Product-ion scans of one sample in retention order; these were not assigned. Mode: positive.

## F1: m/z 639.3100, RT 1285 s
mz, int
581.363, 12.6
582.326, 100.0
583.223, 83.5
583.955, 5.7

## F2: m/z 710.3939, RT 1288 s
mz, int
184.003, 10.9
353.130, 15.4
492.199, 14.2
525.411, 30.9
566.500, 10.0
591.558, 12.3
619.724, 10.4
623.424, 16.1
629.788, 18.1
637.238, 73.4
638.469, 12.8
647.516, 23.4
654.320, 16.3
665.604, 34.5
678.455, 16.8
682.137, 13.1
692.340, 100.0
693.504, 18.0

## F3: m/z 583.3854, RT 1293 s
mz, int
219.175, 100.0
337.024, 12.2
338.028, 15.3
339.029, 13.6
393.086, 10.0
394.091, 21.2
395.092, 26.7
470.122, 8.2
471.124, 17.9
526.185, 20.6
527.187, 90.9

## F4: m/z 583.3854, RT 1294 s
mz, int
219.121, 100.0
219.842, 4.3
526.259, 24.4
527.207, 94.8
528.048, 4.8

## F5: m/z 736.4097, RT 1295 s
mz, int
184.043, 94.6
185.057, 20.2
185.972, 7.4
551.515, 23.7
595.500, 5.7
627.972, 4.8
637.404, 32.7
673.486, 4.1
679.038, 5.3
718.387, 19.7
719.040, 100.0

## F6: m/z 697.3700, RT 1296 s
mz, int
512.492, 8.0
573.652, 5.8
599.537, 11.6
637.412, 100.0
638.474, 11.5
639.553, 4.2
652.314, 4.8
659.393, 5.9
679.422, 6.9
680.451, 5.0

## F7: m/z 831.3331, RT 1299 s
mz, int
115.934, 4.9
116.968, 28.7
129.824, 4.9
166.994, 6.3
184.073, 83.0
195.036, 100.0
207.998, 10.0
234.191, 6.0
256.226, 4.9
281.741, 5.2
352.372, 5.4
401.219, 5.4
413.040, 6.5
469.116, 6.6
659.274, 5.9
761.240, 6.6
797.951, 5.6
808.708, 5.4

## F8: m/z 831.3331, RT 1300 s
mz, int
194.932, 100.0
645.603, 7.1
646.589, 14.0
743.450, 4.7
744.536, 4.7
812.610, 8.4
813.586, 14.0

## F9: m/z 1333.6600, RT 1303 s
mz, int
659.530, 30.3
751.850, 30.7
802.345, 25.1
809.629, 30.2
994.156, 24.0
1034.698, 37.3
1053.689, 25.8
1139.788, 47.7
1180.686, 100.0
1185.008, 41.7
1215.904, 26.4
1246.831, 47.1
1276.565, 30.4
1279.477, 62.2
1289.654, 27.2
1291.926, 34.8
1314.764, 27.3
1315.594, 65.4

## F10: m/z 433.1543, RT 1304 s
mz, int
215.064, 7.7
223.065, 4.4
244.939, 4.7
271.154, 11.2
279.056, 23.3
320.984, 31.4
322.891, 7.6
335.165, 100.0
377.066, 68.9
415.371, 4.3

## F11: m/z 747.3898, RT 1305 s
mz, int
124.937, 4.1
184.073, 100.0
185.077, 14.6
463.218, 13.9
465.236, 7.1
637.291, 4.1

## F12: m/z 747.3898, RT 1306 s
mz, int
184.021, 51.6
339.301, 14.2
463.348, 28.0
465.525, 15.1
562.529, 16.0
604.448, 15.1
606.611, 48.7
649.519, 75.1
659.278, 28.5
660.400, 23.7
662.443, 19.3
687.431, 28.8
689.479, 20.1
704.528, 12.8
715.521, 21.5
728.878, 12.7
729.630, 100.0
730.583, 39.2

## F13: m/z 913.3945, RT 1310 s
mz, int
617.608, 17.8
628.515, 17.7
653.587, 27.5
659.394, 25.7
694.474, 21.6
727.771, 23.3
728.712, 44.4
767.439, 19.4
826.655, 54.0
831.252, 16.4
833.649, 15.6
853.172, 28.2
854.526, 16.9
867.745, 20.3
877.661, 40.0
895.457, 100.0
896.368, 19.6
905.355, 17.0

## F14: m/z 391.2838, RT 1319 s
mz, int
113.058, 33.2
149.006, 92.0
166.986, 16.2
251.072, 16.2
260.988, 21.8
279.126, 100.0
373.316, 8.5

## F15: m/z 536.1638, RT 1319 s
mz, int
104.107, 8.0
147.066, 4.1
149.045, 56.1
167.055, 12.4
173.081, 5.1
184.073, 17.3
221.084, 12.6
223.064, 11.2
239.095, 5.7
281.051, 82.1
299.062, 100.0
326.966, 6.5
341.018, 9.8
344.977, 23.5
359.029, 15.1
415.037, 47.2

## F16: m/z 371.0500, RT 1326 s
mz, int
116.968, 13.6
195.036, 100.0
268.950, 7.9
310.997, 9.9
329.008, 10.3
353.044, 4.2
371.055, 6.0

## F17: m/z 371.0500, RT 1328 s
mz, int
106.076, 5.8
129.013, 15.1
147.034, 12.5
195.013, 23.0
241.105, 11.9
259.154, 45.9
268.796, 6.4
294.989, 8.9
309.360, 5.1
311.093, 9.4
325.334, 4.8
326.353, 5.9
328.984, 100.0
329.848, 4.2
352.990, 26.9
355.028, 27.6

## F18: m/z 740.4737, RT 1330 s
mz, int
209.099, 7.6
291.350, 5.1
299.112, 100.0
335.338, 5.4
343.174, 8.5
387.239, 6.8
431.222, 18.3
475.386, 15.5
569.290, 98.9
599.647, 23.7
659.539, 7.3
677.365, 9.4
681.814, 5.3
682.533, 5.5
694.443, 4.7
695.351, 16.7
722.479, 19.5
723.500, 5.6

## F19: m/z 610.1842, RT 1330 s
mz, int
149.045, 47.2
167.055, 9.1
184.073, 52.1
185.077, 9.0
221.084, 59.5
225.043, 5.8
239.095, 28.0
266.999, 13.3
268.978, 4.9
281.051, 32.1
285.010, 100.0
299.062, 44.6
326.966, 4.8
344.976, 16.9
355.070, 94.2
400.984, 28.5
415.036, 9.2
418.995, 16.8

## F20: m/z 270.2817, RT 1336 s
mz, int
158.136, 100.0
210.122, 7.5
224.195, 5.0
227.918, 4.1
242.180, 7.0
252.211, 91.3
253.214, 69.0

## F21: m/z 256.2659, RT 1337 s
mz, int
88.087, 12.2
102.023, 16.1
116.121, 19.3
144.115, 7.0
163.125, 5.5
186.175, 11.6
196.121, 5.6
199.245, 4.2
200.130, 12.5
212.166, 4.3
214.193, 7.6
220.219, 16.7
221.177, 6.0
223.201, 4.5
228.224, 8.1
238.145, 100.0
239.085, 39.6

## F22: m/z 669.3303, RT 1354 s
mz, int
181.026, 18.7
245.094, 7.6
283.110, 13.1
299.128, 5.6
300.132, 4.6
313.120, 32.9
369.183, 100.0
501.144, 4.4
557.207, 55.3
613.269, 86.1
669.332, 36.9

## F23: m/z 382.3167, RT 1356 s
mz, int
103.130, 100.0
175.039, 48.1
319.182, 5.4
336.401, 8.6
337.257, 25.7
346.294, 4.2
364.342, 43.4
365.233, 11.6

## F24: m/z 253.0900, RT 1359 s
mz, int
59.046, 18.2
138.959, 5.8
151.072, 6.3
152.933, 5.3
155.149, 4.7
165.151, 5.3
175.143, 4.5
177.013, 6.8
179.123, 7.5
193.058, 18.9
194.940, 36.0
195.929, 6.1
197.099, 5.0
207.151, 14.0
210.976, 76.2
217.254, 17.7
225.228, 10.1
235.216, 100.0

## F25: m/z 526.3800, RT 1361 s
mz, int
184.048, 19.2
185.023, 8.0
186.037, 4.9
507.450, 14.9
508.393, 100.0
509.098, 6.6

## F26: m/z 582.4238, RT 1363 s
mz, int
371.123, 9.4
433.216, 4.5
441.336, 11.8
501.448, 6.0
519.417, 14.3
524.402, 76.3
525.271, 21.2
526.199, 100.0
527.229, 12.5
537.427, 11.2
564.381, 20.0
565.422, 5.8
582.421, 20.3

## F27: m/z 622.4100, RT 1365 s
mz, int
184.004, 100.0
481.402, 8.9
562.313, 6.0
577.582, 7.5
578.458, 47.5
604.459, 10.3

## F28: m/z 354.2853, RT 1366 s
mz, int
103.065, 100.0
175.068, 72.0
267.019, 4.7
319.330, 4.4
336.340, 17.6
337.278, 52.2

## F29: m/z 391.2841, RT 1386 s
mz, int
113.086, 31.2
148.945, 100.0
167.069, 22.0
195.054, 9.2
261.001, 22.0
279.091, 97.9
373.349, 8.3

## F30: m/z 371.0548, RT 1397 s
mz, int
128.940, 9.2
146.984, 6.8
194.979, 23.3
241.159, 7.8
259.159, 42.0
268.996, 4.4
294.997, 10.6
309.219, 9.8
311.127, 13.4
325.259, 4.9
329.010, 100.0
329.829, 4.2
352.399, 4.2
353.148, 27.3
355.086, 29.9

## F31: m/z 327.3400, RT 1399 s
mz, int
98.984, 100.0
153.070, 6.0
174.992, 11.5
233.036, 11.8
251.048, 4.3

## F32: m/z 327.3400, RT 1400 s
mz, int
174.987, 8.2
250.936, 100.0
253.203, 4.2
267.326, 6.7
282.268, 5.5
309.276, 19.4

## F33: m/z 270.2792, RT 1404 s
mz, int
97.122, 5.2
158.146, 28.0
181.227, 4.3
195.094, 7.5
207.124, 5.1
228.177, 8.0
234.198, 9.7
252.149, 100.0
253.104, 46.7
261.715, 5.1

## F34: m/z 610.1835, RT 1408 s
mz, int
149.045, 18.6
184.073, 15.0
221.085, 28.8
239.095, 15.6
266.999, 5.9
281.051, 16.7
285.010, 34.9
299.062, 22.0
344.977, 6.3
355.070, 100.0
400.985, 12.0
415.037, 7.7
418.995, 7.3

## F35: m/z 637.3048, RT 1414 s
mz, int
184.073, 7.8
337.024, 11.8
393.087, 21.4
469.118, 7.4
525.180, 49.0
581.243, 100.0
637.305, 8.4

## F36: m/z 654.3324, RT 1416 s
mz, int
392.414, 4.2
469.416, 10.9
573.486, 8.0
578.415, 4.3
591.521, 18.4
598.285, 10.4
609.554, 8.2
619.346, 12.0
636.310, 21.9
637.353, 100.0

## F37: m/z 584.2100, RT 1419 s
mz, int
357.088, 4.3
371.130, 35.4
372.118, 26.9
373.138, 100.0
521.162, 16.3

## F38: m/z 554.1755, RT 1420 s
mz, int
327.215, 4.0
371.175, 38.4
413.241, 5.0
449.214, 4.2
473.393, 15.1
478.454, 7.0
490.362, 4.5
491.461, 43.0
494.295, 12.8
508.665, 20.8
509.376, 73.7
518.238, 8.9
519.292, 9.8
535.607, 29.1
536.462, 40.5
537.401, 100.0

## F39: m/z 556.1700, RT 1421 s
mz, int
201.159, 10.7
311.287, 11.0
381.346, 19.3
393.278, 12.0
475.370, 16.7
482.313, 13.3
483.271, 11.0
492.442, 9.9
493.368, 63.7
496.475, 12.7
498.379, 10.9
510.432, 33.9
511.353, 92.5
520.429, 12.5
521.390, 15.3
538.396, 100.0
539.373, 93.9
547.542, 12.2

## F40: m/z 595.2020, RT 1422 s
mz, int
183.972, 11.1
195.027, 8.2
239.081, 8.2
339.200, 9.3
370.700, 9.3
449.144, 8.3
454.463, 42.1
487.232, 10.6
488.090, 18.4
507.481, 7.9
532.435, 13.0
535.406, 26.8
537.505, 10.7
549.940, 21.5
559.432, 16.6
576.674, 18.0
577.396, 100.0
579.142, 19.0

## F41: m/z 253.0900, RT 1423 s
mz, int
121.158, 5.1
137.071, 4.4
151.092, 5.7
169.012, 5.1
175.092, 7.2
176.973, 4.0
193.137, 12.3
195.007, 45.2
197.147, 9.0
207.183, 11.4
210.962, 89.2
217.189, 16.6
225.116, 4.6
235.130, 100.0
236.056, 8.0

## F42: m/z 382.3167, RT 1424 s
mz, int
103.076, 100.0
106.912, 4.5
217.890, 5.1
219.823, 4.8
243.103, 4.6
293.241, 4.6
305.874, 4.4
364.219, 6.8
364.326, 5.8
382.313, 30.8

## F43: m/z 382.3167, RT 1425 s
mz, int
103.055, 100.0
175.059, 67.6
301.144, 4.2
322.148, 7.4
324.276, 4.9
337.292, 24.4
338.269, 4.4
341.263, 6.0
347.179, 4.4
364.404, 49.2
365.361, 17.4

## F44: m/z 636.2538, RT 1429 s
mz, int
184.054, 27.9
305.218, 8.1
309.331, 10.6
353.258, 13.0
371.106, 73.2
379.376, 9.1
519.279, 13.4
524.357, 21.0
573.464, 8.2
575.429, 10.7
579.304, 7.6
580.309, 8.3
590.497, 7.0
591.454, 100.0
592.586, 8.2
617.638, 18.4
618.522, 50.7
619.475, 13.5

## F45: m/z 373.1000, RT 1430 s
mz, int
268.997, 15.3
283.048, 4.9
283.264, 9.3
285.010, 24.3
286.010, 14.8
287.007, 100.0
301.059, 4.8
357.068, 76.6

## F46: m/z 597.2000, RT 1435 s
mz, int
219.102, 100.0
219.839, 6.5
339.289, 18.8
367.411, 22.5
456.402, 15.8
516.469, 7.3
521.474, 6.9
524.463, 6.4
534.516, 11.2
537.192, 24.6
539.327, 11.2
541.216, 18.8
551.613, 11.7
552.523, 11.4
578.591, 8.3
579.390, 27.5
580.387, 15.5
581.149, 8.7

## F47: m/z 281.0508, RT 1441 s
mz, int
111.138, 4.8
123.006, 9.1
179.177, 5.5
207.180, 6.1
221.152, 11.7
223.124, 7.9
235.259, 7.0
239.183, 8.6
245.225, 14.8
246.234, 4.7
263.162, 100.0
264.094, 4.3

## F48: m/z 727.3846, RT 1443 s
mz, int
470.569, 7.1
525.483, 5.7
597.292, 6.0
603.616, 5.7
607.742, 24.0
629.603, 82.6
646.790, 5.3
664.533, 11.9
667.393, 9.3
668.625, 18.4
669.626, 100.0
670.685, 7.8
681.801, 4.6
682.716, 10.0
690.818, 9.7
691.622, 14.1
698.587, 6.3
709.435, 36.7

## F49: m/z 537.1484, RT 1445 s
mz, int
149.045, 90.7
150.043, 21.1
167.055, 18.6
221.085, 14.7
222.084, 12.8
223.064, 11.5
224.065, 7.8
281.051, 84.2
282.052, 87.4
299.062, 95.3
300.062, 100.0
327.967, 7.7
342.019, 9.4
344.975, 12.5
345.976, 34.5
360.029, 18.3
415.037, 19.9
416.037, 77.7

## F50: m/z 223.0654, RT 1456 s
mz, int
164.001, 2.6
177.982, 2.0
196.976, 3.4
207.033, 46.6
209.012, 28.0
214.986, 10.7
223.064, 100.0

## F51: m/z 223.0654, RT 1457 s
mz, int
163.118, 5.1
177.063, 29.8
187.101, 4.9
205.139, 26.5
207.011, 100.0
209.049, 4.1

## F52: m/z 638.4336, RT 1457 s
mz, int
100.112, 100.0
101.115, 13.3
143.972, 4.2
184.074, 7.3
185.077, 5.2
195.036, 5.7
195.774, 4.2
301.212, 22.8
350.778, 4.1
353.185, 5.0
471.124, 6.8
526.182, 12.5
527.184, 31.7
582.243, 17.7
583.248, 76.4

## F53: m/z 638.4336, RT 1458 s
mz, int
372.070, 5.2
527.217, 4.5
576.510, 8.9
580.477, 4.0
581.433, 6.6
582.383, 20.3
583.276, 100.0
584.258, 7.6
594.441, 24.4
621.516, 19.6

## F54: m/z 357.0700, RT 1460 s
mz, int
114.994, 7.5
245.106, 18.1
247.313, 19.3
265.248, 100.0
267.051, 10.0
267.994, 7.8
269.000, 32.3
283.247, 69.1
339.308, 78.6
340.197, 7.4
341.122, 4.1

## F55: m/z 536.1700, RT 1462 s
mz, int
149.045, 42.8
167.055, 8.9
221.084, 10.7
223.064, 10.0
239.095, 4.9
281.051, 80.3
299.062, 100.0
341.018, 8.8
344.977, 13.6
359.029, 14.0
415.037, 58.8
503.108, 10.3

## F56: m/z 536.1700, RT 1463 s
mz, int
281.028, 21.3
503.109, 33.7
519.099, 100.0

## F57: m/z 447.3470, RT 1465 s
mz, int
85.121, 19.4
141.034, 64.2
149.028, 5.8
287.991, 6.0
289.075, 100.0
293.139, 4.3
307.155, 36.3
343.078, 5.3
384.405, 6.8
387.298, 6.4
389.299, 4.0
402.266, 5.8
403.215, 4.3
429.421, 25.3
430.414, 9.9
431.114, 67.1

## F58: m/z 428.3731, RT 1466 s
mz, int
129.102, 4.5
208.867, 5.2
267.205, 19.3
269.130, 14.5
270.175, 24.3
287.315, 5.7
288.257, 6.0
311.247, 39.5
318.889, 38.7
340.977, 56.6
365.271, 18.2
368.254, 5.5
369.286, 100.0
370.410, 8.1
383.298, 31.1
410.301, 14.0
411.232, 6.1

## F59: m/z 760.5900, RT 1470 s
mz, int
184.048, 100.0
281.051, 14.3
282.012, 6.4
283.046, 6.9
429.192, 6.2
430.163, 6.7
431.181, 4.9
503.163, 7.2
504.275, 7.6
505.157, 14.2
506.155, 4.1
575.531, 45.2
742.659, 14.4
743.688, 5.7
760.587, 5.2

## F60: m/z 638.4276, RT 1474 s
mz, int
100.112, 10.0
184.074, 10.2
337.024, 8.3
338.026, 4.9
393.086, 14.6
394.090, 13.5
470.121, 5.1
525.180, 13.0
526.182, 40.5
581.240, 13.7
582.245, 100.0

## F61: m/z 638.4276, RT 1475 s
mz, int
575.451, 7.2
581.214, 16.6
582.289, 100.0
583.315, 10.1
593.488, 7.4
620.526, 8.2
621.423, 4.1

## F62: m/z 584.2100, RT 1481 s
mz, int
223.055, 4.3
311.304, 6.4
357.136, 5.0
371.084, 36.2
372.139, 34.8
373.093, 100.0
521.214, 35.2
538.706, 5.3
539.404, 9.3
566.433, 9.4
567.466, 6.6

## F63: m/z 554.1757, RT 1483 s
mz, int
327.247, 7.8
413.384, 7.9
424.302, 11.6
431.221, 8.1
463.428, 10.1
473.401, 13.9
478.463, 10.3
491.391, 71.9
493.434, 8.4
494.430, 12.8
496.407, 8.1
508.552, 28.8
509.366, 100.0
510.463, 24.3
519.334, 7.6
535.624, 17.2
536.416, 55.0
537.428, 59.5

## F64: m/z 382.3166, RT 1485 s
mz, int
100.113, 4.4
103.076, 100.0
141.991, 4.1
191.246, 4.0
322.212, 8.3
364.335, 4.8
375.724, 4.5
382.313, 20.4

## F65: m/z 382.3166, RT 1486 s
mz, int
103.019, 100.0
175.045, 54.6
319.329, 4.2
322.210, 17.2
337.243, 31.0
340.220, 4.0
341.110, 15.1
347.286, 8.0
364.261, 44.4
365.272, 11.0

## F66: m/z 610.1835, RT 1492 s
mz, int
149.045, 14.8
221.084, 27.3
239.095, 13.0
266.999, 4.5
281.052, 14.4
285.010, 29.6
299.062, 17.8
344.977, 5.1
355.070, 100.0
400.985, 11.6
415.037, 8.6
418.996, 6.6

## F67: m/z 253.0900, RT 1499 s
mz, int
95.098, 4.9
137.163, 4.7
151.111, 5.5
168.953, 10.3
177.146, 6.6
189.182, 4.9
193.051, 23.0
195.080, 63.7
207.214, 10.4
208.157, 4.5
210.165, 7.2
211.001, 62.1
217.125, 25.3
221.238, 4.3
235.146, 100.0
236.084, 8.4

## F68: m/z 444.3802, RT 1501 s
mz, int
325.242, 6.5
337.136, 6.2
339.175, 9.4
341.025, 9.5
345.230, 14.0
353.280, 7.8
363.249, 17.5
381.233, 77.7
382.049, 6.4
384.191, 19.0
385.444, 7.9
386.350, 15.5
399.214, 100.0
401.244, 6.7
409.324, 7.6
426.277, 48.0
427.306, 52.1
429.147, 12.9

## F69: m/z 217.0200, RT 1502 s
mz, int
105.140, 4.5
109.128, 6.2
111.123, 5.7
114.019, 4.8
147.064, 12.0
149.144, 7.9
155.027, 42.3
157.057, 68.7
158.060, 16.8
159.087, 4.5
171.178, 7.4
173.045, 80.0
175.113, 21.8
175.939, 100.0
182.002, 7.3
199.075, 70.9
199.967, 11.4

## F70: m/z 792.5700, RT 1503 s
mz, int
95.085, 8.5
98.928, 5.7
133.086, 13.0
156.979, 5.3
184.073, 100.0
184.891, 9.1
259.043, 5.7
323.775, 5.9
465.237, 25.9
466.234, 6.8
509.205, 24.2
575.770, 7.1
605.167, 6.4
606.550, 10.7
607.558, 54.2
631.936, 5.9
633.463, 6.9
738.716, 6.8

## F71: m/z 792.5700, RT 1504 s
mz, int
605.590, 10.5
606.570, 17.7
607.579, 100.0
608.527, 4.2
651.557, 11.4
774.499, 9.9

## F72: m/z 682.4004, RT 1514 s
mz, int
353.188, 30.5
525.217, 7.4
581.281, 49.6
637.342, 100.0

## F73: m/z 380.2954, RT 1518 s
mz, int
212.098, 5.8
268.114, 100.0
269.182, 8.4
317.047, 4.5
321.189, 21.1
324.207, 64.2
325.249, 8.0
335.280, 16.2
339.143, 69.3
362.215, 14.1
363.241, 8.4

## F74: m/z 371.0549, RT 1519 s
mz, int
128.969, 8.0
147.012, 8.3
195.009, 28.6
241.099, 7.9
259.149, 24.0
295.007, 14.6
311.113, 11.3
328.959, 100.0
352.270, 4.0
353.088, 22.2
354.993, 76.9

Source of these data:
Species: Mus musculus
MS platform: LTQ Orbitrap Velos
Sample: method: lipidomics LC-MS/MS positive mode, LTQ Orbitrap Velos; material: lung; time: 2 days
Dataset: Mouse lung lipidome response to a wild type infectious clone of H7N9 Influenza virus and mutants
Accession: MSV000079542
